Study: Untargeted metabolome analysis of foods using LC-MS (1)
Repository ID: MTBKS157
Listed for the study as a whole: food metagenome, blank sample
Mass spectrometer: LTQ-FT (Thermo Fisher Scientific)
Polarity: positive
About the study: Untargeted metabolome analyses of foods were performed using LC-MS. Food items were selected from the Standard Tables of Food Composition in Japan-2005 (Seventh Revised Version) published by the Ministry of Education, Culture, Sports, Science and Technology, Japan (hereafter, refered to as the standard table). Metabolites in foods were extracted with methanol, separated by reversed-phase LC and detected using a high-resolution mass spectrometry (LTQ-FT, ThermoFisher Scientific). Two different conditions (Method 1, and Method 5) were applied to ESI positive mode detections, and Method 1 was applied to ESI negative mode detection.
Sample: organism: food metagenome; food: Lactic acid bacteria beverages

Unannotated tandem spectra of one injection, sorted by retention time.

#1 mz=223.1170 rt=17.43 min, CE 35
m/z       Relative
96.9697   4
110.9062  2
135.0160  3
144.9278  1
148.9621  1
158.9416  9
162.8294  21
167.0275  1
169.0579  3
176.9612  48
179.2094  3
180.9797  1
186.9594  32
188.0710  1
193.1422  1
194.8984  6
204.9269  100
206.1452  2

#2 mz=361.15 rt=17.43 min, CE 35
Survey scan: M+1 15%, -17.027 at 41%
m/z       Relative
145.1234  4
163.1569  3
197.9749  2
199.2302  4
251.2184  1
271.0068  5
277.8209  7
279.2038  2
280.1017  6
289.9488  4
301.2819  1
307.9454  11
314.8626  2
325.7573  100
333.3120  3
343.1732  42
343.9247  75
352.0620  3

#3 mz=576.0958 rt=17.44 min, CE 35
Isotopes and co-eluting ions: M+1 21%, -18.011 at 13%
m/z       Relative
233.9159  5
275.8405  5
293.9244  6
336.0771  3
378.3157  2
396.1923  40
411.9043  2
413.9846  23
427.4949  4
437.8921  2
456.0525  31
486.1454  100
516.1834  17
539.9860  4
546.2377  20
556.1782  2
557.8551  25
558.4615  6

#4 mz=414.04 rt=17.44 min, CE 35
m/z       Relative
293.9693  37
301.3498  5
306.1144  2
310.0628  2
324.1007  100
341.0269  2
352.0916  2
353.0357  2
354.1605  8
365.9438  8
367.8701  3
378.1399  5
381.3441  2
384.0576  2
385.7594  2
395.9027  41
397.2212  3
405.2152  2

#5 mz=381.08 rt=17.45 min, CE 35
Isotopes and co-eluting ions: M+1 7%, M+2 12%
m/z       Relative
191.2076  7
201.1964  5
202.8698  6
218.9837  26
281.1758  10
282.2301  4
283.1591  11
289.9018  50
290.7968  100
303.0595  9
307.0532  7
312.1917  9
327.6565  12
344.7112  17
354.3349  15
362.0497  15
363.1653  78
372.3488  40

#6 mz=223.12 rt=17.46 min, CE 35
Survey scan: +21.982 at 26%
m/z       Relative
97.0134   3
126.9973  2
134.9566  3
144.9701  3
148.9767  2
158.8804  8
162.8309  18
165.0912  2
166.8959  3
169.0405  10
177.0040  53
180.9198  2
187.0186  31
193.0483  3
194.9937  6
204.9591  100
205.9506  4
207.1258  4

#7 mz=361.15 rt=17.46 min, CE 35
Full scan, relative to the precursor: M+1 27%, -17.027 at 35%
m/z       Relative
175.1691  4
198.9454  5
235.0958  5
270.2169  9
271.1723  11
283.0350  4
289.2786  10
289.9883  9
299.3340  5
301.1257  10
307.6806  15
314.9728  4
316.1097  5
325.0904  49
326.0453  98
333.0546  7
343.1796  100
343.9807  58

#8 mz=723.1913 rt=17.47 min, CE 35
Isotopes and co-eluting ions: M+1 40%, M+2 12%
m/z       Relative
381.2391  100
441.0510  81
503.6655  15
577.3221  58
705.3581  43
706.2108  32

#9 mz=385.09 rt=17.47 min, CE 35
m/z       Relative
223.0229  2
240.9133  2
256.7842  1
258.9043  8
265.0836  6
276.9839  40
288.7662  4
295.1296  47
301.0073  2
306.9194  10
313.1651  1
325.0252  77
330.9501  5
337.1810  6
349.1342  48
366.9467  100
367.6843  1

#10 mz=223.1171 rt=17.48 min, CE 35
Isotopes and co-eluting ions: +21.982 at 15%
m/z       Relative
96.9121   9
98.9147   2
136.9080  2
144.8788  4
154.9022  2
162.8769  18
165.0807  3
166.9618  2
169.1281  6
176.9044  60
181.0396  1
186.9577  21
193.1099  3
195.2168  2
204.9847  100
207.0108  4

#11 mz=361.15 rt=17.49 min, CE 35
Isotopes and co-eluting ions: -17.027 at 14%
m/z       Relative
144.9464  3
164.0447  3
190.9677  3
245.9247  4
270.7252  8
281.1038  4
283.1725  4
289.7192  14
301.3095  6
307.9321  8
315.0471  11
324.1475  6
325.2029  42
325.9415  100
342.0390  6
343.0395  74
343.9187  51
352.2309  4

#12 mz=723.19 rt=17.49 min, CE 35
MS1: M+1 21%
m/z       Relative
381.1180  100
625.5687  18
691.7575  28
696.1441  45
704.3273  28
706.3918  25

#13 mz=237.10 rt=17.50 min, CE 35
m/z       Relative
110.9978  2
149.0193  2
163.0161  6
170.8640  3
172.9290  4
175.0155  4
177.1275  13
178.9415  4
180.9504  7
183.0847  3
188.9700  2
191.1047  16
193.0767  7
195.0938  8
200.9808  18
207.1494  5
209.0738  11
219.0061  100

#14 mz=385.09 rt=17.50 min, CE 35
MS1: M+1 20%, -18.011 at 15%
m/z       Relative
223.0270  2
231.1055  2
258.9852  8
265.1131  10
277.0810  29
289.0879  3
294.9999  81
307.0803  4
319.0691  2
325.0752  66
331.0257  3
337.0656  7
339.4032  1
349.0911  43
366.9503  100

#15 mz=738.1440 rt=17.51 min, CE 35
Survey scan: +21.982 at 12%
m/z       Relative
347.2927  13
396.2147  100
413.9953  21
416.0211  13
456.2488  86
486.2375  39
537.2360  45
539.1209  21
558.4230  42
576.1677  69
599.9329  21
647.8856  5
653.7318  9
677.0646  33
679.1967  10
690.3275  8
720.1262  37

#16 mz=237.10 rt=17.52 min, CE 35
m/z       Relative
122.9904  2
125.0573  3
146.9219  3
149.1023  3
163.0958  3
170.9464  3
173.0422  3
175.2017  4
177.0466  10
181.0782  3
188.9832  3
191.0664  32
193.1206  8
195.0938  7
201.0838  8
207.2502  5
209.2192  15
219.0390  100

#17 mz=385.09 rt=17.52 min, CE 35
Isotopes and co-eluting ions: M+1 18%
m/z       Relative
223.1208  3
241.0842  1
258.9638  12
264.9846  7
269.0633  1
276.9710  43
294.9347  76
306.9944  16
319.0345  3
324.9968  66
326.9499  2
330.9097  4
336.9818  7
348.9838  36
355.1893  2
357.3939  1
367.0362  100
368.0432  2

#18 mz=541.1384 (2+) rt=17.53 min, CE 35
m/z       Relative
280.0562  3
289.1274  17
325.0372  6
342.8356  3
361.1895  4
370.0610  91
370.7523  3
397.1093  4
451.2390  10
517.0177  4
523.0350  4
559.1242  5
577.0871  16
619.2256  3
678.9586  7
737.8060  4
739.0912  100
740.0825  7

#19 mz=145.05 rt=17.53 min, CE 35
m/z       Relative
84.8913   3
98.9841   15
126.9215  100

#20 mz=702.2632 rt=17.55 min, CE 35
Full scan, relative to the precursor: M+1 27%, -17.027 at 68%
m/z       Relative
286.1831  15
288.8856  38
382.3072  9
415.2999  15
451.1243  76
523.0142  8
541.2895  22
543.3307  7
559.3101  23
574.9315  15
600.9418  11
624.8742  100
662.0405  23
666.6487  7
669.4283  21
679.1486  50
686.4152  24
687.0164  36

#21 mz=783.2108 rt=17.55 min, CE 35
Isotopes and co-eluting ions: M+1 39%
m/z       Relative
524.5032  100
765.5274  44

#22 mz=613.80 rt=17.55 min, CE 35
m/z       Relative
324.7019  5
325.9626  28
361.6744  10
397.2320  11
412.0925  4
432.9807  37
443.3208  100
451.2097  9
452.2001  11
523.4701  29
537.1671  4
540.8257  13
554.6337  45
560.3691  5
595.3292  3
606.6142  7

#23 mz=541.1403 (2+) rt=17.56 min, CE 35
m/z       Relative
162.9014  5
258.5149  3
288.9313  13
324.4072  2
325.0358  7
343.0784  5
361.2746  4
370.0605  82
442.1799  5
451.2225  10
480.8267  3
516.9333  10
523.2460  6
577.0296  26
619.4068  5
679.0427  4
739.0704  100
740.0696  5

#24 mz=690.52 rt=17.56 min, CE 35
m/z       Relative
227.1005  44
366.4359  27
401.1682  50
408.1331  35
518.8881  17
526.0895  24
644.0116  10
672.1521  100

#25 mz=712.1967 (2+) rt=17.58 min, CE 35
m/z       Relative
324.7594  3
342.8475  8
370.0738  11
451.3051  13
458.0150  3
531.0945  3
540.2733  16
541.1362  100
542.1144  5
543.1240  3
575.5292  3
618.8896  4
631.3904  4
675.1068  4
738.1330  8
738.9836  28
1080.8291 3
1318.9424 2

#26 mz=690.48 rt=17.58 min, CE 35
m/z       Relative
365.4425  27
427.2117  57
435.9023  14
438.0638  16
496.3399  13
522.3785  43
527.1917  7
528.3199  84
558.4433  9
570.3004  22
586.8204  10
604.2670  39
672.3554  100

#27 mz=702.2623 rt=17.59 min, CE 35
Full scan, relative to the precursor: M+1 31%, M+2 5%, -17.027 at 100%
m/z       Relative
279.9570  100
323.8633  60
388.7183  17
527.1707  73
532.5387  44
621.9172  39
678.4724  58

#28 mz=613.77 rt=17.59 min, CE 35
m/z       Relative
307.6655  3
346.9273  8
353.1476  7
361.3938  12
367.4087  13
397.2738  22
410.6611  6
433.0204  34
442.3167  100
443.1808  25
451.0677  10
451.7317  13
476.5135  8
481.1135  9
505.3272  19
532.0396  12
595.1611  14
596.4335  25

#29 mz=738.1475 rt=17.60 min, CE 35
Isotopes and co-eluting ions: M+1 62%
m/z       Relative
336.7922  26
369.8247  29
456.1796  100
485.9958  53
521.7950  14
571.8380  9
574.9390  24
576.0400  47
619.2100  14
623.1772  11
624.5414  7
720.3512  87

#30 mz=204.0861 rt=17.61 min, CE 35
m/z       Relative
84.0243   3
85.0063   3
95.8875   13
96.9851   2
114.0034  56
125.9342  47
126.9818  8
137.9115  26
143.9332  50
145.0144  15
150.0066  8
156.0479  21
162.1747  4
163.0118  3
167.9133  100
174.0401  3
185.9945  60
187.1132  9
